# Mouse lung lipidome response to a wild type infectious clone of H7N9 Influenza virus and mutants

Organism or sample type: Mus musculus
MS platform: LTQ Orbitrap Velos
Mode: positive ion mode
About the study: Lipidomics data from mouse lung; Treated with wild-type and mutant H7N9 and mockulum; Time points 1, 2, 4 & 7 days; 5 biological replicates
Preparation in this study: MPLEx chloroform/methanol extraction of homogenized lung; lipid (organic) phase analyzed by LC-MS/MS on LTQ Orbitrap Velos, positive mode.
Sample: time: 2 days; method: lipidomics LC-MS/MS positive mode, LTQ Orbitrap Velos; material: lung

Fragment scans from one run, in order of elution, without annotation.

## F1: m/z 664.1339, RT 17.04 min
m/z: 621.4397 647.4413 608.4924 646.5003 607.5547 618.3943 619.4525 645.5796 605.4423 620.6814 184.0309 479.4456 601.4429 622.6794
abundance: 100.0 24.7 17.6 16.1 14.3 11.0 8.2 6.8 6.8 6.8 6.4 6.4 5.7 4.3

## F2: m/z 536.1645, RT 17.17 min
m/z: 299.0616 281.0510 149.0448 415.0364 344.9760 359.0285 221.0839 167.0554 223.0632 341.0182 326.9652 147.0655 239.0941 225.0427
abundance: 100.0 81.0 57.6 45.4 22.6 14.7 12.0 10.9 10.7 10.4 7.3 5.7 4.6 4.2

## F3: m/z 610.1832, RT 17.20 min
m/z: 355.0695 285.0095 221.0840 299.0616 149.0448 281.0508 184.0731 400.9848 239.0945 415.0361 418.9943 266.9987 344.9758 167.0548
abundance: 100.0 28.3 26.9 18.9 16.0 14.7 12.3 11.6 11.4 10.6 6.7 5.9 5.6 3.2

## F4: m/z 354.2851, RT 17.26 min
m/z: 103.0178 175.0289 337.2227 336.3137 309.1734 267.0749 294.1379
abundance: 100.0 75.2 38.1 12.3 7.3 4.9 2.2

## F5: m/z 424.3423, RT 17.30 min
m/z: 407.3644 379.2820 406.2794 365.3204 245.2737 263.2801 230.2661 361.2885 175.0431 253.2686 366.4005 137.0623 246.1846 151.1767
abundance: 100.0 80.0 39.6 30.5 24.5 23.2 16.8 16.0 5.6 5.5 5.3 5.1 4.7 4.5

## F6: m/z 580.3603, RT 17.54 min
m/z: 183.9704 550.1380 562.5061 535.4259 524.1533 517.3176 434.2082
abundance: 100.0 33.1 11.0 3.3 3.3 2.2 2.1

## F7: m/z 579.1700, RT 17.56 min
m/z: 549.1845 561.3367 523.1086 335.2340 433.2137 322.0254 322.9876 549.8178 570.5143 519.4603 489.3733 279.1939
abundance: 100.0 23.9 11.0 9.9 9.8 5.3 5.0 4.2 3.8 3.5 2.8 2.7

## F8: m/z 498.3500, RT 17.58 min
m/z: 184.0731 104.1070 185.0767 186.0775 498.3454 105.1103 480.3354 106.1107 315.2790
abundance: 100.0 48.8 40.3 31.3 21.7 16.7 11.8 2.5 2.4

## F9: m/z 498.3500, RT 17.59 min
m/z: 480.3117 479.3597 183.9955 184.9750 104.0400 185.9713 480.9701 478.3561 105.0364
abundance: 100.0 41.1 26.2 11.4 8.8 6.4 5.8 4.4 3.6

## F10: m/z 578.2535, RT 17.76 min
m/z: 560.2753 321.9676 488.1915 518.3781 561.3092 267.8514 569.9282 324.0144 520.3976 501.0934 294.0195 249.9991 505.3125 517.3732
abundance: 100.0 50.4 14.4 9.0 4.3 3.8 3.7 3.5 3.4 3.2 3.1 2.7 2.2 2.0

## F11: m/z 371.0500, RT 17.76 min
m/z: 195.0358 116.9680 329.0073 310.9969 268.9497 371.0543 353.0437 159.0148 192.8972 118.9836
abundance: 100.0 14.2 10.6 9.8 7.4 5.7 3.9 2.9 2.3 2.1

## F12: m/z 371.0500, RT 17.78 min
m/z: 328.9826 259.1401 353.2516 355.0996 195.0056 241.1107 311.0255 128.9977 295.0998 147.0776 268.2604 203.1508 111.0811 330.1551
abundance: 100.0 50.8 27.0 21.8 20.3 16.8 14.3 13.4 12.6 10.4 5.3 4.6 4.4 4.3

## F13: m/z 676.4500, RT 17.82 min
m/z: 618.3888 658.3186 617.2950 183.9808 632.5348 659.4142 518.3521 491.4412 573.0855 646.3290 667.3852 574.1112 535.3751 364.2173
abundance: 100.0 54.0 19.2 18.7 14.5 14.5 13.1 12.2 11.1 10.8 9.3 6.9 6.7 6.2

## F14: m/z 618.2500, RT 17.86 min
m/z: 185.0978 618.2462 574.4028 226.0139 104.1070 305.9804 478.3285 288.9775 457.2325 515.3298 346.0117 184.0728 229.0879 600.2360
abundance: 100.0 62.4 61.4 40.5 27.9 19.2 17.9 9.6 7.4 4.4 4.1 3.7 3.0 2.9

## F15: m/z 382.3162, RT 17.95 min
m/z: 103.0338 175.1332 364.3020 337.2555 365.3120 222.1609 322.3525 324.3086 319.3348 325.0959 347.3675
abundance: 100.0 59.2 25.8 23.9 8.8 3.7 3.6 3.4 3.2 2.1 2.0

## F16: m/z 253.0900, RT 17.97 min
m/z: 235.1588 210.9900 217.2136 195.1541 197.1059 193.0674 207.2389 165.1011 236.0194 225.1992 175.0780 196.1544 169.0587 125.1655
abundance: 100.0 42.7 23.3 17.9 12.5 11.2 7.9 5.4 5.4 5.1 4.7 4.3 3.9 3.8

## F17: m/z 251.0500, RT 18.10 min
m/z: 233.1220 215.1461 175.1743 117.1330 193.1335 123.0582 209.1288 177.0956 187.1375 195.0243 125.1244 205.1917 113.0754 223.0963
abundance: 100.0 27.8 21.3 14.4 11.5 9.7 9.5 9.0 5.8 4.9 4.8 4.8 4.3 3.9

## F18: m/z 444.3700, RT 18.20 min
m/z: 385.2972 367.4011 399.2965 381.3758 144.9976 426.2897 265.2367 283.3118 427.3506 297.2849 311.3146 269.2794 386.3671 373.3625
abundance: 100.0 81.7 59.0 46.3 42.9 39.9 30.0 22.8 16.1 11.9 11.5 9.8 9.6 9.4

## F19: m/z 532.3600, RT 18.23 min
m/z: 375.1722 431.2347 487.2973 391.3124 319.1101 100.1124 532.3529 390.3078 389.3088
abundance: 100.0 81.9 24.8 13.7 5.8 4.0 3.9 3.1 2.3

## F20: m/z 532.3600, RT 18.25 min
m/z: 487.2896 431.2240 391.2952 514.4029 389.3492 488.0181 515.3845 390.3199 469.3675
abundance: 100.0 21.0 14.6 4.1 3.4 2.7 2.7 2.6 2.0

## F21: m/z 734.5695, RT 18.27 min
m/z: 183.9815 549.5156 716.3914 717.4583 676.4446 689.5098 478.4072 698.6854
abundance: 100.0 16.8 14.3 4.5 3.8 3.5 2.5 2.3

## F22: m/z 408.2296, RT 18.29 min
m/z: 363.2295 251.0258 390.2572 345.1194 278.1619
abundance: 100.0 24.3 10.2 6.9 2.1

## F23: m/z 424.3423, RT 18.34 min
m/z: 365.2585 263.1829 379.2508 407.2997 406.2460 245.1756 402.4236 366.2245 296.3212 361.2856 281.2448
abundance: 100.0 19.7 9.9 8.6 7.9 5.1 4.9 4.7 4.6 3.3 2.1

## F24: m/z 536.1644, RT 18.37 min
m/z: 299.0617 281.0511 149.0448 415.0365 344.9761 359.0286 167.0553 221.0840 341.0183 223.0637 326.9656 239.0946 147.0656 225.0430
abundance: 100.0 88.0 63.7 49.7 24.1 17.2 14.1 13.4 11.2 10.4 7.1 6.1 5.1 4.3

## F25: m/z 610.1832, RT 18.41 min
m/z: 355.0695 285.0095 184.0730 221.0839 299.0618 149.0447 281.0510 239.0946 400.9843 415.0363 418.9953 266.9987 344.9760 167.0555
abundance: 100.0 29.1 28.7 26.7 18.1 14.4 14.3 12.9 10.9 8.8 6.6 6.2 5.3 3.1

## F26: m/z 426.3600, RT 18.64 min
m/z: 367.2619 381.2812 265.1922 408.3402 297.1769 283.2761 269.1720 255.1275 247.2071 311.2110 366.2572 409.2703 363.2567 241.1030
abundance: 100.0 83.3 24.0 21.7 18.9 17.8 16.5 14.8 13.7 13.2 12.0 9.5 9.1 6.8

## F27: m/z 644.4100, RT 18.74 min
m/z: 185.0978 600.4186 226.0138 104.1070 305.9802 504.3443 626.2505 288.9773 229.0876 186.1057 483.2476 644.4111
abundance: 100.0 44.2 14.7 10.8 8.2 6.8 3.7 3.6 2.9 2.9 2.7 2.3

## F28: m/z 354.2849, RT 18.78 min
m/z: 103.0772 175.0487 337.2158 336.3062 309.0720 267.0387
abundance: 100.0 70.2 33.6 12.2 7.6 2.2

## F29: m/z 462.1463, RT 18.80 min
m/z: 444.9696 399.2959 417.2281 443.4943 381.1311 445.8045 308.2889 419.2979 402.3193 403.2561
abundance: 100.0 11.0 6.9 4.8 4.1 3.4 3.3 3.3 2.2 2.0

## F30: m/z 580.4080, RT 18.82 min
m/z: 535.2906 183.9572 562.3434 522.4461 439.3535 524.2286 517.3671 520.1169 450.4489 364.3291 563.3133 492.8868 544.3040 548.6158
abundance: 100.0 76.5 48.5 34.9 26.9 20.2 13.6 11.3 7.0 6.9 6.2 5.2 4.6 4.5

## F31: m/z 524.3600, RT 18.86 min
m/z: 506.3666 505.3838 184.0185 185.0287 479.2130 504.4102 185.9998 507.3642
abundance: 100.0 70.3 29.9 11.3 6.5 4.4 3.9 3.1

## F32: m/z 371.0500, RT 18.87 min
m/z: 195.0359 116.9681 329.0075 310.9970 268.9498 371.0546 353.0436 330.1939 159.0149 176.0214 192.8972 285.1358 174.0058 118.9836
abundance: 100.0 15.5 10.4 9.3 7.8 5.9 4.7 4.6 2.8 2.7 2.4 2.3 2.2 2.2

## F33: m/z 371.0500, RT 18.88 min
m/z: 330.2069 328.9794 352.9829 259.1416 194.9977 311.1343 355.0437 294.9852 315.2192 241.1478 128.9958 147.0774 325.2426 326.1987
abundance: 100.0 39.5 10.9 10.6 8.6 7.5 6.4 5.2 4.2 3.3 3.3 3.1 2.4 2.2

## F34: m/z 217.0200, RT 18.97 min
m/z: 176.0067 199.2181 173.1352 157.0644 155.0943 157.9629 175.1303 147.0800 200.1307 185.1757 159.0844 115.0322 129.1545 189.1217
abundance: 100.0 98.7 89.4 60.4 46.5 31.7 16.1 14.9 11.9 10.7 10.3 10.0 9.5 7.9

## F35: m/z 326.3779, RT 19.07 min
m/z: 285.1490 250.9506 267.2221 308.2809 309.2680 281.1623 175.0558 284.1761 268.3136 163.1874 266.1482 282.2072 283.1245 290.2527
abundance: 100.0 79.1 51.0 30.3 27.6 18.4 11.3 11.2 7.6 7.1 5.9 4.2 4.0 3.9

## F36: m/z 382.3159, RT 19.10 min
m/z: 103.0433 364.2868 175.0500 337.3735 365.2992 336.3508 346.3789 347.3418 322.3574 210.1678 220.1133 319.2603 340.3034
abundance: 100.0 56.4 43.3 22.7 9.3 7.6 4.9 4.1 2.8 2.6 2.3 2.2 2.2

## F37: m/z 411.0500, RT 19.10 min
m/z: 217.0176 327.0774 369.1239 351.3089 350.3050 148.0966 130.0852
abundance: 100.0 10.3 7.2 3.7 3.1 3.0 2.7

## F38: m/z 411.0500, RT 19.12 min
m/z: 217.0285 393.2342 351.3589 392.2856 369.2324 350.2495 366.3258 365.3475 394.2979 348.4029
abundance: 100.0 15.7 13.1 5.2 5.1 4.9 2.9 2.8 2.3 2.0

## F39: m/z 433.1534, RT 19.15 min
m/z: 335.1448 377.0647 320.9846 279.0987 271.1669 215.0374 244.9256 222.9916 335.8848 322.8365 415.3601 158.9181 378.0503
abundance: 100.0 92.8 27.7 27.4 12.8 10.9 7.6 6.3 6.1 5.4 3.4 2.5 2.2

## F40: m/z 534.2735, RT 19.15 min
m/z: 433.1536 377.0913 335.1765 279.1143 321.0294 271.2059 215.1435 223.0513
abundance: 100.0 29.5 20.9 16.1 8.8 7.6 4.0 3.7

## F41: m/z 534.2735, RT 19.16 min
m/z: 433.1202 478.1910 489.2129 488.3991 433.9269
abundance: 100.0 44.6 17.7 4.3 4.0

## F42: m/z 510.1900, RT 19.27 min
m/z: 465.1106 447.1427 492.3272 373.1040 184.0364 463.8391 299.0429 283.1518 493.4367 223.0442 225.0708 148.9985 297.0143 371.0566
abundance: 100.0 48.6 30.9 20.1 18.8 7.1 7.1 6.9 5.7 4.9 4.9 4.8 4.8 4.5

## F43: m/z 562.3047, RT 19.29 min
m/z: 544.3671 503.3069 517.1969 506.2792 545.4059 499.3479 504.4381 481.3040 534.7273 463.2654 502.3492 123.1345 137.0688 461.1005
abundance: 100.0 76.9 47.7 30.2 28.7 26.2 20.8 18.2 15.1 12.6 11.0 9.1 8.8 8.8

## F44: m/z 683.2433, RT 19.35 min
m/z: 194.9421 665.4762 627.2941 429.1191 498.4892 638.4724 664.6643 620.6658 601.4174 623.4634 622.4548 355.1863 625.5618 585.4178
abundance: 100.0 29.1 21.3 20.4 12.4 9.0 8.5 8.4 6.3 6.1 5.7 5.4 5.1 4.6

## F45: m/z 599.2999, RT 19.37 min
m/z: 554.5057 553.4700 581.3792 313.3291 470.3042 184.0970 536.5682 518.4253 582.3092 371.1870 590.8355 539.3873 526.2905 509.3792
abundance: 100.0 83.9 49.6 29.4 29.2 16.2 15.1 14.3 13.9 13.3 11.7 11.3 10.2 8.9

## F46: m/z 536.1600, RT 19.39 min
m/z: 299.0618 281.0512 149.0449 415.0367 344.9763 359.0284 221.0840 341.0179 223.0634 167.0554 147.0655 326.9659 239.0947 225.0424
abundance: 100.0 81.4 58.0 46.9 21.8 14.6 13.1 12.0 11.0 10.6 6.9 6.8 5.0 4.2

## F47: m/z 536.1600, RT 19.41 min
m/z: 519.1185 503.0843 281.0076 435.1220 518.4873 480.1611 434.1149 519.7438 491.3224 479.0107 475.1750 490.5873
abundance: 100.0 41.2 24.9 18.8 12.9 9.7 6.8 6.0 3.7 3.6 2.9 2.3

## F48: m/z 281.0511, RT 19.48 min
m/z: 263.1646 264.1824 245.2752 246.2159 207.0174 165.0837 211.1823 221.2375 151.1228 262.3150 163.1774 225.2070 169.0886 236.2583
abundance: 100.0 45.1 37.5 12.5 10.8 7.6 5.4 5.3 5.0 5.0 4.4 4.2 4.0 3.7

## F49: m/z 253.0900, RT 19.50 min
m/z: 235.1934 211.0772 194.9840 217.1813 193.1440 123.1350 225.1613 169.1870 137.1293 197.1573 211.9052 179.2322 177.1859 127.1518
abundance: 100.0 52.2 51.7 24.0 9.6 7.9 7.9 7.8 7.6 6.0 5.9 4.5 4.3 4.1

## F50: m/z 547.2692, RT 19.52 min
m/z: 530.4333 184.0286 503.4178 363.2830 443.2608 529.5304 492.2817 485.3235 407.4001 531.4554 461.2772 467.3536 490.2340 489.3515
abundance: 100.0 80.7 19.9 17.5 14.7 10.5 10.1 8.8 7.0 6.8 6.5 5.7 5.0 4.6

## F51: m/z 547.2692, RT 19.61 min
m/z: 529.4279 530.4323 491.2452 528.4460 487.3058 484.3069 502.3244 293.2531 442.3351 362.2677 184.0532 538.8806 385.1924 511.5048
abundance: 100.0 31.0 25.9 20.6 18.4 18.1 16.9 14.7 9.4 9.0 8.7 7.1 6.8 6.5

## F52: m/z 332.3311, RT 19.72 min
m/z: 287.1058 314.2440 315.1717 119.0630 290.2766 269.1360 212.2441 169.1455 291.0064 254.9698 251.1702 297.2825 256.0495 227.1703
abundance: 100.0 63.1 54.2 41.6 40.8 40.5 37.0 31.1 20.3 11.4 10.7 10.5 9.1 8.2

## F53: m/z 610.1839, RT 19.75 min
m/z: 285.0094 355.0695 221.0840 149.0448 299.0616 281.0509 400.9843 239.0946 266.9987 418.9954 344.9758 167.0552 184.0732 225.0424
abundance: 100.0 98.4 57.5 42.9 42.1 37.0 29.2 22.5 16.9 14.7 13.2 9.5 8.9 6.5

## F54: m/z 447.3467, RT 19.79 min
m/z: 430.9782 289.0352 141.1095 307.1733 429.3697 335.0950 391.1746 99.1158 431.7342 402.2384 259.0635 342.1382 149.0152 279.2055
abundance: 100.0 77.8 53.6 30.6 24.9 20.3 15.8 15.3 8.9 6.8 5.5 3.9 3.8 3.0

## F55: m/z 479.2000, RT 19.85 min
m/z: 273.0284 479.1951 127.0154 117.0099 147.0204 179.0464 243.0179 209.0569 353.1870 227.0676 323.1769 195.0413 423.1328 165.0308
abundance: 100.0 39.7 33.1 33.1 32.1 22.4 19.2 16.6 16.3 9.7 9.0 8.7 7.4 6.4

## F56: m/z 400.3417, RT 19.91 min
m/z: 341.2552 400.3381 300.1732 355.2209 299.1161 337.2300 342.2772 383.3317 382.3015 283.2891 239.2338 256.1674 85.0189 255.0177
abundance: 100.0 52.4 44.2 39.3 25.9 15.2 15.0 14.8 13.0 11.7 11.1 10.6 8.7 7.9

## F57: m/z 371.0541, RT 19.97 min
m/z: 329.0009 355.0689 259.1491 194.9811 353.1462 311.0186 128.9547 295.0349 339.3806 147.0866 241.1053 242.1327 330.2431 325.2249
abundance: 100.0 62.5 27.5 22.4 19.4 16.5 11.3 10.4 7.4 7.3 6.3 5.4 4.7 4.3

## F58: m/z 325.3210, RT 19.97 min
m/z: 109.1006 123.1167 121.1009 137.1333 184.8879 205.8661 164.8710 158.0516 232.1804 151.0248 106.8638 243.8784 157.0851
abundance: 100.0 78.0 55.0 40.5 37.3 32.2 30.0 29.0 28.9 28.1 27.4 27.2 25.9

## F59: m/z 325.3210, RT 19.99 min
m/z: 307.2766 280.2343 308.1424 265.0526 281.2526 269.2361 279.2410 193.1784 284.0344 243.1906 267.1556 137.1131 293.3329 259.2676
abundance: 100.0 17.0 11.9 9.5 8.1 6.7 6.1 5.7 5.2 5.0 4.9 4.8 4.8 4.5

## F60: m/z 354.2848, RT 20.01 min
m/z: 103.0567 175.0668 337.2454 336.2892 309.0509 267.0363 313.1681
abundance: 100.0 67.9 35.8 13.2 7.0 4.9 2.8
